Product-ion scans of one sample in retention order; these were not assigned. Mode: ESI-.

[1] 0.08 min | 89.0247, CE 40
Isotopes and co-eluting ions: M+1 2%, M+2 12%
- major (above 10% of base peak): 89.025
- minor (below 10%): 51.571

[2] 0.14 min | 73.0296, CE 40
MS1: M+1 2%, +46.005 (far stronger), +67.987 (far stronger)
- major (above 10% of base peak): 73.030

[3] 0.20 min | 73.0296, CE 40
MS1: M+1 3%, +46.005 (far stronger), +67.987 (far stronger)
- major (above 10% of base peak): 50.953

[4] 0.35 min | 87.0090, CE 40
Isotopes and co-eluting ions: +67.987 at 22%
- major (above 10% of base peak): 55.986; 63.044; 87.009

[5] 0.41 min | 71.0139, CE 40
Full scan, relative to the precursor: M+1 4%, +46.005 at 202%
- major (above 10% of base peak): 71.014
- minor (below 10%): 54.352

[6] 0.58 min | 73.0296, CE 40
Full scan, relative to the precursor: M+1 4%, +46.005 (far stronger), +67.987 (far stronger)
- major (above 10% of base peak): 51.019

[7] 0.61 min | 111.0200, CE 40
- major (above 10% of base peak): 93.062; 111.020

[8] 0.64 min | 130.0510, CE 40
- major (above 10% of base peak): 88.041

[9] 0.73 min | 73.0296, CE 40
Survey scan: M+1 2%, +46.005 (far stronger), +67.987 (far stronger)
- major (above 10% of base peak): 73.030
- minor (below 10%): 57.730

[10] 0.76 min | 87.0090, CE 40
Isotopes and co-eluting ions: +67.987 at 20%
- major (above 10% of base peak): 65.997; 87.009

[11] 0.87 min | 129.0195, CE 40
- major (above 10% of base peak): 85.030; 129.020

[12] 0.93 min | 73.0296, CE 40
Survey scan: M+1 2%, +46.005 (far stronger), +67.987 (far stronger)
- major (above 10% of base peak): 73.030
- minor (below 10%): 58.644

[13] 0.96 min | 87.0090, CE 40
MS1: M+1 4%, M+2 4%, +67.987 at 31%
- major (above 10% of base peak): 66.926; 76.024; 87.009

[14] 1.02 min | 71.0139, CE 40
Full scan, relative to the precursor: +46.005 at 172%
- major (above 10% of base peak): 71.014
- minor (below 10%): 64.029

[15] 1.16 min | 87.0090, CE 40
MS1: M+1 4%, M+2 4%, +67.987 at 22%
- major (above 10% of base peak): 62.925; 63.059; 87.009

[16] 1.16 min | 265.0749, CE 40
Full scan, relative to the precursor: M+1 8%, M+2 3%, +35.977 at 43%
- major (above 10% of base peak): 59.014
- minor (below 10%): 60.017; 61.018; 87.045

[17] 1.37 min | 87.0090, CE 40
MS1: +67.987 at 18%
- major (above 10% of base peak): 50.892; 54.402; 76.645; 80.682; 83.499; 87.009

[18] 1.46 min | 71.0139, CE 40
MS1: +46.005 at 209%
- major (above 10% of base peak): 71.014
- minor (below 10%): 56.031

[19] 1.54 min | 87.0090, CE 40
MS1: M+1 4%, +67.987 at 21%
- major (above 10% of base peak): 54.934; 61.058; 72.066; 87.009

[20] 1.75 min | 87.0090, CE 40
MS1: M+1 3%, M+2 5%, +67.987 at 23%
- major (above 10% of base peak): 70.021; 85.068; 87.009

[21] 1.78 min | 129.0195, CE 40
- major (above 10% of base peak): 85.030; 85.066; 88.041

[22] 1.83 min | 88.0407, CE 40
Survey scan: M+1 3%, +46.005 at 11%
- major (above 10% of base peak): 88.041
- minor (below 10%): 77.989

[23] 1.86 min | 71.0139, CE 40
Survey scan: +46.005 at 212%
- major (above 10% of base peak): 71.014
- minor (below 10%): 53.632

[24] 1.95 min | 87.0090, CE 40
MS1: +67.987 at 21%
- major (above 10% of base peak): 60.792; 61.102; 81.978; 87.009

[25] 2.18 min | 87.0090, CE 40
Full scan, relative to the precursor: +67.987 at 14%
- major (above 10% of base peak): 51.519; 69.372; 76.672; 84.041; 87.009

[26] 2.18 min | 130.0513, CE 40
- major (above 10% of base peak): 88.041

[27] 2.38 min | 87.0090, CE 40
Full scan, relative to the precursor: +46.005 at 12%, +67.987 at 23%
- major (above 10% of base peak): 51.863; 67.950; 87.009

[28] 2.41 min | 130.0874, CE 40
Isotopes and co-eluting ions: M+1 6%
- major (above 10% of base peak): 130.088
- minor (below 10%): 88.041

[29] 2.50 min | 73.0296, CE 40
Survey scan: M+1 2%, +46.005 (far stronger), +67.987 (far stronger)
- major (above 10% of base peak): 51.350

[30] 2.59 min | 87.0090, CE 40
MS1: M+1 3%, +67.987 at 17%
- major (above 10% of base peak): 55.267; 87.009

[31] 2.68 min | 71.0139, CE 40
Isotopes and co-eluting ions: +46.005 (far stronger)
- major (above 10% of base peak): 71.014

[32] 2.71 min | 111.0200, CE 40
- major (above 10% of base peak): 76.723; 97.286; 111.020
- minor (below 10%): 53.391

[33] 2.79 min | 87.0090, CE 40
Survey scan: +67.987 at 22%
- major (above 10% of base peak): 50.335; 52.092; 56.557; 59.814; 75.349; 78.144; 87.009

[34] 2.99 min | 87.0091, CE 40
- major (above 10% of base peak): 85.943; 87.009; 87.020; 87.046

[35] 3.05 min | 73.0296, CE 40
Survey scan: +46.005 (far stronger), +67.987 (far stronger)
- major (above 10% of base peak): 73.030
- minor (below 10%): 62.646

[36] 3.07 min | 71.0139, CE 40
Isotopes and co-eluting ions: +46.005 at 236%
- major (above 10% of base peak): 71.014
- minor (below 10%): 70.515

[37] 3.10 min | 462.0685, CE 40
- major (above 10% of base peak): 59.014; 61.988; 121.030; 209.046
- minor (below 10%): 60.017; 96.960; 118.993; 141.018; 164.117

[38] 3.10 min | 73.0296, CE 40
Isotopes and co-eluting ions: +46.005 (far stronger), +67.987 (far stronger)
- major (above 10% of base peak): 64.147

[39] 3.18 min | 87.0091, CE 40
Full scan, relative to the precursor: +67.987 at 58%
- major (above 10% of base peak): 83.828; 87.009

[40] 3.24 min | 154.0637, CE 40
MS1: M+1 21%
- major (above 10% of base peak): 59.014
- minor (below 10%): 95.050; 111.082; 139.040; 154.064

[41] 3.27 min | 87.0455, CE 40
- major (above 10% of base peak): 55.284; 78.020; 87.046

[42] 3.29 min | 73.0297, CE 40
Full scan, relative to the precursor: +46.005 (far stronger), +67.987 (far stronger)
- major (above 10% of base peak): 61.693

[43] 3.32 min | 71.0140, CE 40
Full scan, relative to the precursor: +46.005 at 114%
- major (above 10% of base peak): 71.014
- minor (below 10%): 63.743

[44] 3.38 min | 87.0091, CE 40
- major (above 10% of base peak): 57.807; 59.956; 63.614; 81.146; 82.538; 87.009

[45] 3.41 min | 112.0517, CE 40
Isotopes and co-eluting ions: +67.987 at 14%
- major (above 10% of base peak): 68.996; 112.052

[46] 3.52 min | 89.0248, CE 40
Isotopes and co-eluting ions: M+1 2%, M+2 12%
- major (above 10% of base peak): 89.025
- minor (below 10%): 69.129

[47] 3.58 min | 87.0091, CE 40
- major (above 10% of base peak): 50.448; 67.086; 77.295; 85.423; 87.009

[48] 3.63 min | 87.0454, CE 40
- major (above 10% of base peak): 62.363; 70.252; 74.098; 87.046

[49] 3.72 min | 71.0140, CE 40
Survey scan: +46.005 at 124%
- major (above 10% of base peak): 71.014

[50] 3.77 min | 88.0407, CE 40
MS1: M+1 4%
- major (above 10% of base peak): 88.041
- minor (below 10%): 59.014

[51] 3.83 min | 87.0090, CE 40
- major (above 10% of base peak): 54.309; 74.983; 87.009

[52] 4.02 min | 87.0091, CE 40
- major (above 10% of base peak): 66.040; 87.009

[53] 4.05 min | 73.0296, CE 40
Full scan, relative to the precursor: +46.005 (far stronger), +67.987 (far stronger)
- major (above 10% of base peak): 56.150

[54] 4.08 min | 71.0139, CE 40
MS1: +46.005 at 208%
- major (above 10% of base peak): 71.014
- minor (below 10%): 58.126

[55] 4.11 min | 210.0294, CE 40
- major (above 10% of base peak): 61.988

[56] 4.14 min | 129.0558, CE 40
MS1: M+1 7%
- major (above 10% of base peak): 59.765; 61.988; 88.041

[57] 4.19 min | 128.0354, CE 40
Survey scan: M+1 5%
- major (above 10% of base peak): 128.036
- minor (below 10%): 82.030

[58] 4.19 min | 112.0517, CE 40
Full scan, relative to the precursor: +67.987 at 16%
- major (above 10% of base peak): 112.052
- minor (below 10%): 68.996

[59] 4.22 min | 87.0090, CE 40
- major (above 10% of base peak): 50.535; 65.438; 65.971; 76.468; 84.707; 87.009

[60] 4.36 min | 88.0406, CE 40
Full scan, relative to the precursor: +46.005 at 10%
- major (above 10% of base peak): 88.041
- minor (below 10%): 51.225

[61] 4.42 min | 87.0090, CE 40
- major (above 10% of base peak): 57.691; 62.647; 66.761; 70.438; 87.009

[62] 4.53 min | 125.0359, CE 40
- major (above 10% of base peak): 61.988
- minor (below 10%): 59.029; 125.036

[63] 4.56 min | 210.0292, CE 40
- major (above 10% of base peak): 61.988
- minor (below 10%): 162.016

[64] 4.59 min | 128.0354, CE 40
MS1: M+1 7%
- major (above 10% of base peak): 128.036
- minor (below 10%): 82.030

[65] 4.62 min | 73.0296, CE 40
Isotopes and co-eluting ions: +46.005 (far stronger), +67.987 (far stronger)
- major (above 10% of base peak): 73.030
- minor (below 10%): 65.183

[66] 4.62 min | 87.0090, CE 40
- major (above 10% of base peak): 55.920; 56.653; 70.848; 72.393; 87.009

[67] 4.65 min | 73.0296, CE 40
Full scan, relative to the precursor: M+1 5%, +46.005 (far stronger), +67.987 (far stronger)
- major (above 10% of base peak): 51.636

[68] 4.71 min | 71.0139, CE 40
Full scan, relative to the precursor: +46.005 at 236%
- major (above 10% of base peak): 71.014
- minor (below 10%): 55.367

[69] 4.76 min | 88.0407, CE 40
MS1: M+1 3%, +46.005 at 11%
- major (above 10% of base peak): 88.041

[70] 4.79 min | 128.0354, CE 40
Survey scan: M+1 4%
- major (above 10% of base peak): 128.036
- minor (below 10%): 93.031

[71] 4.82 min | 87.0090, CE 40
- major (above 10% of base peak): 51.539; 57.183; 87.009

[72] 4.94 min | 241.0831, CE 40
- major (above 10% of base peak): 197.155
- minor (below 10%): 57.034; 59.014; 159.103; 179.107; 197.118; 197.127; 223.098; 223.133; 225.025

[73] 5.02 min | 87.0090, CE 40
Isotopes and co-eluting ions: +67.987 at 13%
- major (above 10% of base peak): 56.974; 64.946; 87.009

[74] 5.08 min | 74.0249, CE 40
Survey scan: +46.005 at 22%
- major (above 10% of base peak): 74.025
- minor (below 10%): 61.925

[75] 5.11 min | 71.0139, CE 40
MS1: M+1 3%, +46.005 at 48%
- major (above 10% of base peak): 71.014

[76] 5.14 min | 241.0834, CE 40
- major (above 10% of base peak): 197.155
- minor (below 10%): 57.034; 59.014; 159.103; 197.118

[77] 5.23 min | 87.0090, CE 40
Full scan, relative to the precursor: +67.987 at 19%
- major (above 10% of base peak): 59.014; 59.662; 64.602; 87.009

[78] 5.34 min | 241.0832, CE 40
- major (above 10% of base peak): 197.155
- minor (below 10%): 57.034; 59.014; 71.050

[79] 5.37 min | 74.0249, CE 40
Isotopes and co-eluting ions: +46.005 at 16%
- major (above 10% of base peak): 74.025

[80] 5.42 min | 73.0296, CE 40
- major (above 10% of base peak): 73.030
- minor (below 10%): 65.631

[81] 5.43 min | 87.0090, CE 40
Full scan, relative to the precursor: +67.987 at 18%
- major (above 10% of base peak): 87.009; 87.046

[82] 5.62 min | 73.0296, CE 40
- major (above 10% of base peak): 73.030
- minor (below 10%): 54.854

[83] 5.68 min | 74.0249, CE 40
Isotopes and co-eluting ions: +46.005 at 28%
- major (above 10% of base peak): 74.025
- minor (below 10%): 55.600; 67.338; 71.096

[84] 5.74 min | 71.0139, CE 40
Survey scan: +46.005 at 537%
- major (above 10% of base peak): 71.014
- minor (below 10%): 64.445

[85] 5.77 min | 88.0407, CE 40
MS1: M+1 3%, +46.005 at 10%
- major (above 10% of base peak): 88.041
- minor (below 10%): 58.061; 60.228; 73.092

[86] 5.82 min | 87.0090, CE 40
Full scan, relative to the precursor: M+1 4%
- major (above 10% of base peak): 55.829; 59.651; 68.803; 87.009

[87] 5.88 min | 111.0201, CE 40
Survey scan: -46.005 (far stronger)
- major (above 10% of base peak): 111.020
- minor (below 10%): 74.876

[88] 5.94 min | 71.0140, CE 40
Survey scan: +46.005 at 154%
- major (above 10% of base peak): 71.014
- minor (below 10%): 53.201

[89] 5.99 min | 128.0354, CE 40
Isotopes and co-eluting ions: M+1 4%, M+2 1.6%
- major (above 10% of base peak): 128.036
- minor (below 10%): 86.025

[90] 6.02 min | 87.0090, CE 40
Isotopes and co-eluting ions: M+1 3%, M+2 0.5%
- major (above 10% of base peak): 87.009
- minor (below 10%): 62.180; 63.665; 66.243; 68.324

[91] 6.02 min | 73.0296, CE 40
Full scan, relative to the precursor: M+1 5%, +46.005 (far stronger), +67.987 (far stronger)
- major (above 10% of base peak): 73.030
- minor (below 10%): 56.973

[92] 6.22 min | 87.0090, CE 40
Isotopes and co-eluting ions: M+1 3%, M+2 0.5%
- major (above 10% of base peak): 87.009
- minor (below 10%): 51.241; 56.449; 57.562

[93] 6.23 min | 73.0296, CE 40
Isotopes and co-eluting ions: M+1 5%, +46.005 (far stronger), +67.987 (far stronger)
- major (above 10% of base peak): 72.993; 73.030

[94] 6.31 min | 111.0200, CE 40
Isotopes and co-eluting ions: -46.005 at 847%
- major (above 10% of base peak): 111.020
- minor (below 10%): 67.019

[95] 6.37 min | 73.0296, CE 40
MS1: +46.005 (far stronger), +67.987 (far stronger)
- major (above 10% of base peak): 60.751

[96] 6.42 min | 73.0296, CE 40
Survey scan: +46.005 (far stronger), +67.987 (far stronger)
- major (above 10% of base peak): 73.030
- minor (below 10%): 55.293

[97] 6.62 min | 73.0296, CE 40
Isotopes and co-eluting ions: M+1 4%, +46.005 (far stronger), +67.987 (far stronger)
- major (above 10% of base peak): 73.030
- minor (below 10%): 72.993

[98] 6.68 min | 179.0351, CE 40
- major (above 10% of base peak): 59.014; 135.045
- minor (below 10%): 91.056; 135.065

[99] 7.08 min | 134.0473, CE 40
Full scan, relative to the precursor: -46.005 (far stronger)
- major (above 10% of base peak): 107.036; 134.047

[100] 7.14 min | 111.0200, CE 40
- major (above 10% of base peak): 110.899; 111.020

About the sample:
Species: Mus musculus
MS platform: Thermo Q Exactive Plus Orbitrap
Sample: genotype: ApoE knockout; material: bone marrow-derived macrophages; treatment: untreated; chromatography: HILIC; XBridge Amide (100 x 4.6mm, 3.5um)
Dataset: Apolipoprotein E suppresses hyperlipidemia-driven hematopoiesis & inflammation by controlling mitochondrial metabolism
